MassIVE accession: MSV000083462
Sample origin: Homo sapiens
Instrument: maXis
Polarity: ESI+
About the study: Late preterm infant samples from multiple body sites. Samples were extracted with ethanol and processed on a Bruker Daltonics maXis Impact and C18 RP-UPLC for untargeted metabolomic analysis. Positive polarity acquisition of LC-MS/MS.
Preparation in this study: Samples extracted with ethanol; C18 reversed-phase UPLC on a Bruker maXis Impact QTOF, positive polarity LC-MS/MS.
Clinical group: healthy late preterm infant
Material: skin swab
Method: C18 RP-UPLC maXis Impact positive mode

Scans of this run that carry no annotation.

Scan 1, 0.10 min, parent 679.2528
337.104 523
338.109 188
365.071 23
365.134 999
366.138 235
367.142 37
622.036 44

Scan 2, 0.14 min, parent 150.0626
77.040 218
95.049 245
105.036 999
106.050 57

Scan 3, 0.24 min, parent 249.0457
101.009 387
113.009 169
119.019 590
129.004 557
130.006 112
131.019 559
137.028 199
143.018 367
145.034 129
147.014 999
148.016 162
149.027 203
155.019 433
159.013 140
161.029 642
165.023 97
171.014 255
173.029 535

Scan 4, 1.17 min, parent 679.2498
243.099 22
337.103 586
338.109 141
339.108 26
365.136 999
366.141 217
367.141 33

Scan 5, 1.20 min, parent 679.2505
337.103 437
338.104 89
339.107 24
365.135 999
366.136 222
367.140 48

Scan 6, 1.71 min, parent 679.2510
337.104 556
338.107 82
365.134 999
366.139 245
367.141 37

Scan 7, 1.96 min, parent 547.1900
233.079 169
337.103 999
338.107 189
339.106 32

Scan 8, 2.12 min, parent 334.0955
105.034 202
149.059 999
150.063 75
197.010 30
215.022 25

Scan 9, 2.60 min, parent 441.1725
185.043 50
204.075 49
233.079 180
441.171 999

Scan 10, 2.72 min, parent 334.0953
105.034 210
106.035 27
149.020 27
149.059 999
150.062 118
151.064 22
215.020 27

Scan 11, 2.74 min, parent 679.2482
337.103 534
338.103 99
365.135 999
366.136 209
367.142 25

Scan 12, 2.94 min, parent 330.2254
105.033 195
116.107 110
123.116 35
149.027 28
149.059 999
150.063 94

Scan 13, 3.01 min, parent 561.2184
213.042 144
231.053 498
232.058 54
249.065 986
249.109 35
250.067 62
267.076 37
277.076 33
337.103 991
338.104 99
339.110 33
371.081 35
387.131 999
388.137 165
389.146 36
405.123 40
527.156 186
528.165 37

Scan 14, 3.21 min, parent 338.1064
259.008 461
338.103 999

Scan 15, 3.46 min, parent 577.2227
167.068 12
233.076 12
243.084 11
261.109 50
263.127 11
265.140 20
267.085 8
267.154 282
268.156 8
319.104 9
337.103 175
338.110 27
365.135 132
366.137 36
445.181 18
479.161 18
562.205 12
577.223 999

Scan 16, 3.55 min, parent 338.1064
89.063 212
163.029 210
181.119 212
336.204 212
338.107 999

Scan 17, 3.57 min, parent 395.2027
137.059 31
167.067 32
209.045 31
211.094 65
245.068 113
263.080 104
393.180 68
395.202 999

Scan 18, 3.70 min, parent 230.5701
77.039 60
95.049 98
105.033 999
106.037 107
117.002 27
119.002 27
145.017 25
149.059 659
150.062 79
160.990 161
163.026 64
179.000 354
180.004 30
181.038 32
197.011 550
198.014 49
215.021 690
216.025 75

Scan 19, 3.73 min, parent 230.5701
56.967 25
77.039 35
95.049 71
105.033 999
106.036 103
117.000 30
145.014 28
149.059 602
150.061 95
160.989 121
163.026 49
179.000 341
180.004 35
181.035 40
197.011 503
198.015 47
215.021 729
216.026 68

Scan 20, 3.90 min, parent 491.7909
73.031 128
80.055 197
87.047 165
89.060 595
102.066 230
111.076 157
124.078 261
133.085 999
144.077 332
149.057 172
177.110 407
178.117 134
197.011 178
215.018 274
233.079 283
277.101 145
281.131 123
285.063 270

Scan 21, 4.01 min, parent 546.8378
133.085 41
233.076 137
337.103 999
338.107 188
339.110 36

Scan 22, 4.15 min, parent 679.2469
337.103 559
338.107 100
363.179 31
365.134 999
366.138 165

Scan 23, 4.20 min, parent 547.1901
233.078 141
337.103 999
338.107 191
339.117 24

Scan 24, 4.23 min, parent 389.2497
105.034 27
163.078 26
167.066 42
207.090 26
215.024 45
217.079 63
247.088 36
285.066 27
387.225 80
389.250 999

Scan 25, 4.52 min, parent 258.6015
77.039 23
95.049 30
105.033 999
106.038 114
133.016 25
160.990 81
163.075 435
164.078 77
179.000 228
193.015 25
197.011 382
198.014 33
211.026 29
215.022 507
216.024 44
229.038 26
233.032 21

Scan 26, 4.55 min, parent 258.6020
95.049 63
105.034 999
106.037 98
133.016 27
151.028 21
160.990 81
163.075 370
164.079 72
179.001 187
193.019 21
197.011 275
211.029 25
215.022 352
216.025 33
229.037 28

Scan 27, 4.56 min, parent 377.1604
105.034 302
160.990 82
173.048 38
179.001 137
191.058 81
197.011 256
197.082 58
206.083 59
209.068 102
215.022 375
216.025 40
255.054 56
258.100 999
259.103 37
295.084 188
296.083 49
313.095 300
314.096 55

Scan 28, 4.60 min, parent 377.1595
105.033 184
145.069 80
160.990 82
179.000 206
191.058 84
197.011 363
197.082 190
206.085 102
209.067 82
215.021 524
216.024 39
255.053 37
258.099 999
259.102 38
277.073 104
295.083 423
296.088 61
313.094 236

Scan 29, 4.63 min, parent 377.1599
105.033 223
145.070 96
160.990 97
179.001 234
191.059 132
197.010 390
197.082 237
206.087 120
209.066 105
215.021 629
216.026 37
255.052 45
258.099 999
259.104 49
277.073 94
295.084 420
296.091 61
313.094 223

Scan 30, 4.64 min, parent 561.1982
160.989 37
179.000 100
197.012 134
215.021 250
237.041 40
255.052 42
261.109 162
277.075 51
295.084 391
296.084 47
313.094 457
314.098 82
323.080 999
324.083 164
341.088 694
342.090 130
417.120 34
515.190 40
